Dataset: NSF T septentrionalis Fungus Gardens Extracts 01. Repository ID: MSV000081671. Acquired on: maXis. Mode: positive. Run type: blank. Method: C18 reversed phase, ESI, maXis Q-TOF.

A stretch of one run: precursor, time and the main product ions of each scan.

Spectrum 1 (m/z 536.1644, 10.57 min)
299.0611	999
281.0507	331
300.0622	267
344.9752	212
415.0357	150
359.0281	128
301.0583	121
326.9654	110
282.0508	84
225.0437	79
239.0947	76
345.9756	71
283.0392	59
416.0373	57
341.0170	53
327.9679	41
221.0845	41

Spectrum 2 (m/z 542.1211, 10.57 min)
542.1212	999
301.0605	409
300.0621	281
302.0584	202
283.0465	158
303.0554	133
346.9732	117
299.0651	113
347.9744	113
284.0473	101
225.0576	92
361.0326	86
348.9722	72
328.9636	70
345.9771	66
363.0225	57
417.0367	57
329.9692	53

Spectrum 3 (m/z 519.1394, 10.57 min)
299.0611	999
300.0633	463
344.9764	320
359.0283	303
281.0506	251
283.0325	207
223.0651	204
239.0926	200
301.0637	185
326.9684	133
345.0128	119
225.0510	115
345.9832	109
415.0374	109
347.9790	95
516.5138	89
282.0502	84
273.0533	83

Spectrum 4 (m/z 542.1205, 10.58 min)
542.1211	999
301.0599	295
300.0607	225
302.0610	177
283.0471	104
299.0591	89
346.9716	85
348.9707	76
284.0482	62
347.9721	58
303.0543	49
362.0276	49
226.0437	48
361.0238	45
282.0488	43
329.9634	42
345.9719	39
227.0382	31

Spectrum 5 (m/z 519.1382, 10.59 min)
299.0607	999
281.0513	421
344.9749	235
301.0619	181
283.0316	172
225.0434	166
300.0615	150
326.9648	138
359.0271	120
282.0477	93
239.0967	91
265.0180	58
345.9768	55
416.0396	52
341.0201	44
360.0367	43

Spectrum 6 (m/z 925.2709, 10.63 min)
922.0091	999
923.0099	343
355.0710	295
299.0600	131
356.0743	103
429.0901	102
359.0323	97
285.0092	69
225.0426	62
361.0298	58
415.0327	45

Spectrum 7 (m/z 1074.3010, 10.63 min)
355.0700	999
371.0996	762
356.0733	717
429.0905	642
299.0621	493
372.1012	320
373.0922	320
357.0723	297
430.0878	229
431.0813	220
223.0664	217
341.0275	216
360.0207	216
285.0084	212
447.1179	188
503.1122	188
221.0869	178
446.1112	167

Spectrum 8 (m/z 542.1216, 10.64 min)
542.1212	999
301.0589	466
300.0641	179
302.0600	166
299.0637	161
303.0576	155
346.9727	152
418.0331	139
283.0487	123
304.0577	93
362.0311	86
281.0512	68
347.9735	66
348.9705	64
361.0250	63
284.0475	60
241.0964	59
344.0146	50

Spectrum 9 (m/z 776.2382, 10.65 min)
355.0674	999
299.0627	752
371.1023	431
356.0729	357
300.0509	343
285.0094	334
359.0294	329
429.0844	291
225.0423	247
430.1008	232
223.0711	157
357.0650	133
342.0269	131
267.9938	128
489.0464	124
341.0189	121
359.0708	119
372.0983	118

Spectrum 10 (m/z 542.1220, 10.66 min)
542.1226	999
301.0587	813
302.0624	542
303.0615	445
347.9738	286
300.0612	276
282.0513	272
299.0606	269
346.9728	253
285.0380	205
223.0602	153
330.9658	144
418.0500	138
226.0388	133
343.0134	126
284.0482	120
281.0584	119
283.0479	114

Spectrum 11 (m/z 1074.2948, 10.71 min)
355.0697	999
299.0598	570
356.0755	564
359.0278	536
429.0922	460
371.1025	365
360.0262	279
430.0833	259
374.0801	216
297.0825	210
445.1234	210
285.0150	201
357.0643	186
431.0867	142
503.1004	123
373.0993	122
283.0492	112
446.1203	109

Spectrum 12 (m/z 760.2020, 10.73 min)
355.0693	999
299.0618	620
225.0415	545
223.0642	531
359.0204	521
356.0701	500
281.0474	229
300.0622	218
429.0953	202
268.9887	186
301.0627	171
283.0532	165
757.6207	160
506.3922	158
682.4991	150
450.6732	144
503.1106	137
565.2994	127

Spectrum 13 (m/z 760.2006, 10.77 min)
355.0699	999
299.0602	805
223.0630	421
356.0699	279
359.0271	268
429.0877	243
285.0093	215
281.0504	203
357.0657	195
266.9977	174
225.0426	172
300.0625	133
224.0634	131
303.0150	107
297.0855	101
360.0265	94
430.0911	91
372.1033	86

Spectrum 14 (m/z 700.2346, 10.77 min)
355.0691	999
359.0277	526
299.0644	454
356.0701	318
285.0095	241
225.0441	241
223.0641	234
375.0752	174
357.0657	167
341.0164	143
281.0493	139
301.0558	120
360.0227	109
429.0808	102
286.0133	93
300.0620	92
266.9989	86
361.0215	78

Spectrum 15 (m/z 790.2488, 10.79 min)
355.0701	999
359.0279	438
237.0800	423
299.0605	392
356.0700	311
357.0698	221
429.0840	210
285.0103	188
225.0407	143
281.0503	127
238.0830	126
415.0388	124
341.0167	115
300.0622	111
371.0994	105
373.0810	103
360.0285	102
430.0901	87

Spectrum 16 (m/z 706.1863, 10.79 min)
357.0684	999
355.0700	573
356.0670	573
299.0599	568
301.0611	547
358.0679	502
706.1903	418
300.0636	350
361.0249	341
225.0414	310
359.0712	278
223.0635	273
288.0069	262
359.0274	240
287.0113	198
375.0912	188
342.0196	186
281.0495	175

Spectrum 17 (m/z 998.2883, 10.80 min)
355.0688	999
429.0859	689
371.0959	522
299.0633	385
356.0753	352
357.0652	321
359.0324	235
223.0619	217
300.0619	202
341.0223	186
285.0082	182
372.1007	163
430.0905	151
373.0805	148
297.0841	124
445.1232	122
431.0901	117
361.0324	114

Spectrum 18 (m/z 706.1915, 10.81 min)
357.0651	999
301.0583	555
358.0700	499
356.0688	448
355.0695	433
359.0633	393
225.0587	384
287.0077	377
360.0315	311
299.0620	298
359.0313	287
706.1926	281
300.0571	207
341.0175	194
224.0660	174
241.1058	169
302.0585	152
363.0373	138

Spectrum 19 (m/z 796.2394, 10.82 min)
357.0679	999
237.0790	649
356.0710	605
355.0683	596
361.0269	569
299.0604	464
359.0286	377
239.0786	365
358.0694	314
301.0601	310
300.0637	283
238.0792	245
431.0872	214
373.0968	214
360.0292	190
285.0105	178
223.0635	171
359.0635	167

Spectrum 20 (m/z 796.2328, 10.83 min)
357.0677	999
355.0705	672
237.0783	637
356.0721	633
431.0847	448
239.0784	404
300.0622	390
361.0266	380
299.0624	330
301.0628	310
359.0273	285
238.0826	282
360.0298	261
358.0671	200
287.0030	176
225.0453	170
223.0635	161
362.0305	146

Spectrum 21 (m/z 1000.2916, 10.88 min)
355.0691	999
429.0897	501
299.0615	449
359.0302	391
356.0713	240
373.0891	206
285.0076	204
371.0907	160
281.0502	150
300.0580	141
301.0746	140
415.0226	137
430.0809	137
303.0330	130
534.9630	129
361.0268	127
295.0999	125
357.0638	107

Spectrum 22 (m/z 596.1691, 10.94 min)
355.0697	999
285.0061	705
299.0642	638
239.0997	418
356.0732	408
357.0690	351
281.0508	338
267.0004	299
287.0040	297
400.9912	284
358.0637	277
300.0543	261
419.0037	248
346.9756	223
303.0189	221
344.9828	182
268.9794	172
415.0521	154

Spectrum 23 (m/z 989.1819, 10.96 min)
929.2277	999
930.2243	796
931.2305	476
932.2269	442
933.2217	224
417.0226	88
934.2169	87
542.1337	70
285.0089	65
299.0817	63
930.3146	58
429.1001	57
875.7160	54
372.0989	53
479.9712	53
415.0339	52
477.0308	52
624.0377	52

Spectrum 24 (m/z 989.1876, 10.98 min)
930.2299	999
929.2260	967
932.2156	828
931.2202	808
299.0584	253
934.2170	212
268.9873	195
300.0583	180
359.0196	174
926.5383	133
223.0606	120
300.0872	120
304.0578	120
709.0210	120
931.0089	116
445.1323	114
896.4084	103
361.0234	97

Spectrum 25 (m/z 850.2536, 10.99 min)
355.0670	999
356.0688	674
299.0633	470
357.0708	394
359.0277	352
429.0847	282
225.0458	257
807.9995	226
341.0226	213
360.0350	205
342.0154	198
362.0250	190
445.1111	167
497.0067	150
283.0505	148
284.9994	148
419.0145	143
239.0765	135

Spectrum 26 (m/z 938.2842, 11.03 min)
355.0709	999
429.0847	396
285.0065	367
299.0684	291
356.0761	282
238.0794	281
371.0981	264
934.2144	239
431.0911	229
237.0805	213
226.0407	185
374.0876	181
360.0280	173
223.0624	169
281.0549	165
301.0667	163
287.9949	159
357.0634	157

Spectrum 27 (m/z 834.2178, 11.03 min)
355.0665	999
299.0629	598
356.0685	381
360.0302	262
223.0650	256
374.0937	254
227.0223	233
430.0959	220
359.0274	218
285.0082	187
429.0884	180
225.0497	167
281.0480	164
373.0921	160
249.1481	145
361.0154	145
832.5726	142
445.1184	139

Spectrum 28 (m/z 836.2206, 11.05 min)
355.0672	999
223.0653	414
359.0244	299
356.0735	295
299.0582	290
360.0260	290
225.0622	285
300.0624	256
357.0647	218
285.0159	212
371.1078	212
301.0590	208
608.4167	208
267.9950	200
504.1392	196
416.0280	170
357.3566	165
374.0769	163

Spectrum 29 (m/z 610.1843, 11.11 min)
355.0707	999
299.0610	524
239.0952	421
285.0061	301
418.9934	271
356.0712	193
281.0492	168
300.0689	152
303.0208	136
221.0868	136
357.0720	134
266.9993	127
286.0100	114
400.9856	110
415.0464	89
240.0950	87
268.9824	87
373.0833	79

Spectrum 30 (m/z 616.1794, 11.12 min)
357.0685	999
358.0688	644
287.0060	525
301.0594	500
356.0680	421
241.0923	393
239.0970	385
285.0094	363
359.0659	303
420.9913	297
402.9829	288
355.0697	287
288.0076	283
421.9946	276
299.0635	264
286.0093	263
403.9809	258
302.0582	241

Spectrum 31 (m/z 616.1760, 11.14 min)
357.0680	999
358.0684	898
356.0711	511
301.0603	475
359.0643	460
241.0930	373
239.0944	366
300.0626	363
287.0077	358
355.0688	317
285.0085	306
286.0099	298
302.0609	286
299.0623	276
421.9922	274
420.9920	244
240.0971	241
402.9816	235

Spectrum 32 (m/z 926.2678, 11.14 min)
922.0038	999
923.0125	961
355.0689	772
374.0738	332
359.0268	293
299.0579	262
371.1012	227
373.0838	221
360.0316	219
285.0096	210
922.0821	208
303.0232	189
608.9824	168
445.1158	157
356.0741	153
361.0235	153
476.0095	149
343.0236	144

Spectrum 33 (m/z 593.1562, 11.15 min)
310.3118	999
285.0095	440
299.0594	338
355.0701	300
266.9976	295
300.0618	279
282.0571	273
287.0189	260
326.9613	239
311.3181	232
282.2809	230
344.9731	208
327.3347	207
239.0981	183
301.0720	164
205.1565	149
309.3202	144
255.2313	138

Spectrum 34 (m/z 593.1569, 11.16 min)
310.3086	999
285.0057	447
355.0676	427
327.3388	327
267.0023	233
311.3156	215
239.0945	194
357.0749	156
307.1569	153
230.0057	150
283.0487	141
299.0558	141
225.0372	126
281.0554	124
339.0438	121
344.9742	121
309.3293	110
356.0667	108

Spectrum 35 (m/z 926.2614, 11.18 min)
922.0122	999
923.0146	620
355.0756	579
359.0254	383
357.0607	347
356.0712	340
924.0209	319
225.0435	280
299.0591	241
281.0515	207
223.0547	187
361.0426	187
434.0435	177
360.0247	170
429.0906	170
565.0692	166
359.0727	161
361.0260	159

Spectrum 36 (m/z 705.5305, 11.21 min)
705.5276	999
211.0846	206
357.0747	181
241.0701	175
449.2885	175
295.2639	156
517.4365	152
360.0702	141
359.0292	129
360.0215	129
379.1329	123
223.0677	108
647.4513	106
703.4625	98
703.6971	91
299.0594	85
687.5278	60

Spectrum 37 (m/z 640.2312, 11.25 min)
237.0782	999
238.0782	359
223.0635	110
225.0415	107
311.1057	98
299.0552	56
233.1733	55
211.1505	45
624.1757	44
309.2813	40

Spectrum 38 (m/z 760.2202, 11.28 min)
299.0572	999
281.0551	425
359.0244	401
239.0941	368
300.0597	331
429.0857	331
360.0283	329
285.0114	274
355.0680	253
416.0394	235
342.0190	202
357.0673	200
361.0193	196
356.0715	187
417.0376	187
266.9908	181
227.0236	164
415.0396	164

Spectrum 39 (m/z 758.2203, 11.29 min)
299.0609	999
415.0302	752
359.0281	641
355.0679	505
239.0930	442
281.0511	398
225.0451	363
341.0201	341
301.0608	328
300.0635	309
429.0896	302
342.0182	273
344.9772	264
360.0341	241
417.0382	238
416.0327	218
356.0740	190
474.9996	183

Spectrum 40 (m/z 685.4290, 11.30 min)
685.4378	999
385.2767	126
284.9524	120
185.1495	109
683.6517	101
389.2729	94
355.0803	93
551.3428	91
608.3924	91
682.6105	90
608.5075	88
525.4984	86
376.3202	83
359.0223	79
497.2941	76
484.3140	75
665.4490	69
652.5876	64

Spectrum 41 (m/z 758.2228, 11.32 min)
299.0632	999
359.0293	579
415.0372	448
239.0946	356
355.0710	310
281.0507	271
360.0261	260
341.0163	246
300.0645	214
225.0440	210
429.0886	209
416.0402	205
356.0709	178
221.0849	145
417.0331	123
430.0923	110
357.0654	109
361.0273	106

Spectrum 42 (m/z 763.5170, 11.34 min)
299.0615	999
361.0239	857
359.0275	656
300.0625	634
360.0305	574
417.0305	543
357.0669	513
239.0948	421
415.0358	420
343.0162	404
355.0715	404
241.0925	367
301.0602	362
416.0367	352
283.0471	336
341.0166	290
282.0548	277
418.0321	272

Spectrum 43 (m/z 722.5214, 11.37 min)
685.4296	999
551.3236	696
607.3926	422
495.2664	383
552.3445	196
720.4741	155
496.2700	143
720.5334	138
664.4347	131
685.6478	131
442.7194	124
663.4563	124
433.0713	112
652.3845	99
720.7126	97
608.3868	96
719.4648	96
393.2675	89

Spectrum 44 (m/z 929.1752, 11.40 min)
869.2252	999
871.2186	931
870.2301	517
872.2214	278
299.0627	223
371.1061	123
872.3137	118
873.2041	114
357.0637	109
707.4984	92
224.0689	89
601.5200	89
231.0267	83
225.0623	82
301.0590	80
373.0800	80
355.0586	76
288.0125	74

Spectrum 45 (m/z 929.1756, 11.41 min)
869.2291	999
871.2180	659
870.2257	515
872.2185	314
355.0659	225
429.0870	158
873.2258	145
357.0591	141
874.2339	111
431.0859	110
237.0802	97
301.0628	95
201.0219	94
282.0512	82
870.3469	77
356.0640	77
871.3028	75
281.0498	74

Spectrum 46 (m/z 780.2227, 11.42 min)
357.0663	999
361.0258	784
356.0704	408
355.0681	386
301.0587	367
358.0653	305
374.0727	259
373.0736	237
286.0101	193
554.0437	191
503.0576	189
225.0404	185
341.0188	175
223.0524	167
447.1049	165
299.0711	162
431.0802	152
449.0938	151

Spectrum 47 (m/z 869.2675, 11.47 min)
355.0706	999
357.0668	801
356.0688	730
237.0782	665
359.0278	428
299.0619	366
301.0580	337
358.0735	322
239.0813	312
223.0682	278
285.0104	257
361.0206	249
238.0823	222
360.0291	209
283.0487	204
287.0095	201
371.1060	199
300.0637	197

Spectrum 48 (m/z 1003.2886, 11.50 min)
355.0691	999
356.0713	792
357.0679	468
299.0576	458
359.0266	432
431.0863	348
430.0891	273
429.0868	273
371.1010	265
373.0914	254
358.0680	212
223.0631	205
361.0258	185
360.0281	175
300.0602	166
372.1011	150
445.1212	149
301.0600	141

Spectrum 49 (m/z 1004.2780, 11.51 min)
355.0685	999
357.0671	712
356.0690	666
431.0853	385
299.0606	370
359.0279	357
371.1018	353
429.0870	273
373.0956	266
430.0894	260
372.1018	246
361.0254	240
360.0251	237
358.0670	226
301.0606	221
432.0865	139
223.0622	129
285.0086	118

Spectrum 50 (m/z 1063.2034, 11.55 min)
1003.2413	999
1005.2464	812
1006.2435	698
1004.2379	664
1007.2725	187
1007.2371	179
1008.2355	127
235.1618	88
1005.4018	86
541.1140	64
1005.7230	58
581.1118	57
359.0722	54
1007.1594	53
1059.0487	53
507.0872	51
977.3519	51
432.0891	44

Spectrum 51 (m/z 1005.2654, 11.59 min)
357.0673	999
355.0701	887
356.0740	714
299.0611	596
359.0281	534
371.0977	519
373.0888	489
372.0990	402
1003.2454	378
360.0296	367
432.0897	355
300.0614	306
361.0256	283
358.0646	245
431.0845	240
429.0880	232
446.1171	200
282.0489	188

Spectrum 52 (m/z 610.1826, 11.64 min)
355.0668	999
285.0076	529
239.0945	522
356.0693	517
299.0583	322
344.9724	278
281.0498	224
303.0220	219
221.0811	200
266.9952	195
400.9838	189
419.9992	180
418.9998	168
358.0694	163
415.0338	155
240.0907	127
225.0393	126
267.9960	124

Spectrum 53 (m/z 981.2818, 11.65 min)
355.0679	999
239.0951	855
225.0406	562
415.0417	382
359.0246	298
356.0677	290
221.0894	266
357.0768	260
301.0625	259
429.0801	257
373.0839	247
474.9946	232
416.0305	225
222.0898	210
240.0940	202
300.0558	202
495.0203	199
297.0799	187

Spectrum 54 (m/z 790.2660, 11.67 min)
237.0766	999
238.0806	232
355.0674	232
225.0384	198
690.9296	195
588.3876	145
356.0741	144
299.2503	137
266.9970	126
239.0741	117
350.1991	112
732.4123	99
357.0959	97
535.3880	97
647.4565	82
622.2728	78
637.4783	74
734.6025	61

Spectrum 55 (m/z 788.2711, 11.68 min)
237.0793	999
238.0770	223
208.0692	116
762.4972	105
286.0507	98
786.5842	98
224.0776	93
223.0057	70
312.0995	70
489.3905	68
464.3201	66
725.0195	66
786.5054	62
276.1211	57
561.3060	57
239.0740	55
788.2711	55
740.9957	51

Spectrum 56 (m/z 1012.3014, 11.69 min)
355.0704	999
371.0994	393
430.0976	358
356.0664	312
237.0787	273
429.0814	253
361.0251	211
223.0589	205
372.1001	186
239.0912	152
357.0699	132
225.0395	131
503.1077	128
282.0510	120
281.0518	113
299.0630	112
1008.2188	105
374.1021	102

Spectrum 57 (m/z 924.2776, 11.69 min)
355.0679	999
922.0031	627
429.0932	600
430.0885	344
359.0351	323
357.0658	311
301.0649	270
371.0999	253
358.0657	247
356.0604	209
299.0571	184
373.0742	180
536.9715	165
356.0938	151
341.0178	145
678.9661	144
285.0058	137
342.0106	137

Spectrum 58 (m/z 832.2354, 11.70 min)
355.0682	999
299.0610	561
356.0713	404
415.0371	334
300.0614	261
418.9916	238
357.0732	236
359.0193	222
281.0473	219
429.0814	200
341.0162	191
301.0631	180
243.0633	138
295.1015	135
410.2848	129
489.2752	129
357.0472	117
830.6113	117

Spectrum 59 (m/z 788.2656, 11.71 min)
237.0793	999
238.0804	275
311.0937	202
198.9722	150
359.0279	128
239.0828	110
417.0617	108
355.0646	84
785.5251	75
501.3395	68
734.9933	65
370.0880	61
429.0844	51
565.3331	50
281.0475	44

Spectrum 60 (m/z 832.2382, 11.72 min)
355.0688	999
299.0603	448
356.0696	407
357.0669	292
359.0297	241
239.0953	190
415.0334	175
281.0507	150
416.0359	139
417.0408	136
297.1018	115
300.0612	113
266.9973	106
489.0535	93
577.1183	88
240.1029	82
429.0890	77
342.0257	73

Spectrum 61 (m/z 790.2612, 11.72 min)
237.0774	999
238.0821	149
355.0694	137
341.0147	127
239.0912	120
551.3431	106
311.1195	102
451.3703	98
620.0233	94
311.0963	92
747.2735	82
651.4226	73
359.0333	70
786.4117	70
515.3808	59
755.5366	59
285.0036	57
360.0431	57

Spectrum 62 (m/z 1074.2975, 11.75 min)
355.0679	999
445.1113	356
429.0821	347
357.0673	337
430.0833	332
356.0695	309
286.0046	288
342.0145	277
359.0250	243
415.0341	241
373.0784	210
535.9479	190
299.0661	184
1019.2459	174
669.9552	161
371.1039	152
375.1201	125
503.0915	121

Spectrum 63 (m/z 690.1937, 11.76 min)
361.0266	999
360.0273	948
356.0673	487
359.0291	435
362.0227	417
358.0681	366
241.0916	325
431.0843	310
343.0141	304
344.0107	293
357.0647	284
226.0417	271
432.0877	262
363.0240	261
239.0972	237
341.0209	236
300.0643	205
420.9920	189

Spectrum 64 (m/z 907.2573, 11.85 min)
355.0694	999
299.0577	809
429.0851	409
359.0304	400
239.0957	353
430.0843	314
431.0977	248
360.0266	236
356.0659	216
281.0464	171
295.1032	159
300.0735	154
357.0729	152
401.9868	151
222.0788	150
416.0398	145
415.0322	136
432.0895	124

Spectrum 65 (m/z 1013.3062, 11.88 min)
299.0635	999
371.1010	844
355.0688	787
429.0893	664
237.0766	533
356.0695	486
359.0318	437
357.0651	347
415.0390	335
239.0856	306
311.0983	269
430.0939	262
341.0153	260
360.0252	226
285.0092	225
300.0611	206
362.0443	205
238.0798	202

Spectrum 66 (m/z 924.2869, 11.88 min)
355.0694	999
922.0211	812
360.0274	377
299.0649	345
223.0639	300
356.0704	286
285.0064	256
371.1047	241
373.0941	217
429.0918	216
225.0513	212
341.0186	209
359.0269	184
431.0970	161
297.0851	140
357.0668	137
237.0693	127
300.0596	124

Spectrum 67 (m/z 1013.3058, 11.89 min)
355.0688	999
299.0641	454
371.1006	440
359.0275	408
237.0788	303
373.0826	227
429.0935	210
430.0917	138
342.0189	130
415.0386	116
281.0519	103
239.0919	96
298.0818	95
357.0711	94
372.0956	89
301.0491	86
223.0620	83
238.0770	78

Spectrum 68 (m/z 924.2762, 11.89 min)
355.0686	999
299.0603	471
371.1035	445
356.0721	429
922.0139	357
359.0282	258
357.0682	234
373.0888	225
430.0913	202
429.0944	163
226.0436	152
268.9944	134
551.2103	127
240.0970	123
282.0529	122
539.3471	113
592.4300	107
305.0149	100

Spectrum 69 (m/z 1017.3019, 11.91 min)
355.0710	999
429.0863	685
237.0781	669
356.0702	483
373.0922	377
357.0681	262
299.0569	260
239.0787	255
359.0283	249
341.0170	224
238.0765	220
225.0392	213
431.0910	179
361.0328	155
372.1057	151
371.1070	148
297.0729	123
415.0411	122

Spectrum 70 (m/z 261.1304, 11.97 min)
261.1299	999
184.0981	166
194.0710	107
234.1150	76
259.0430	37

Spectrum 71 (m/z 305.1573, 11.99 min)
305.1581	999
202.1612	119
303.1208	102
278.1591	57

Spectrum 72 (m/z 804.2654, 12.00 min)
237.0792	999
238.0811	245
239.0776	114
311.0985	58

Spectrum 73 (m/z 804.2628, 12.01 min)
237.0796	999
238.0801	193
311.0973	112
239.0773	81
223.0646	61
312.1022	43

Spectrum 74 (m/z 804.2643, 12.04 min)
237.0798	999
238.0803	192
311.0995	102
239.0766	84
223.0640	47
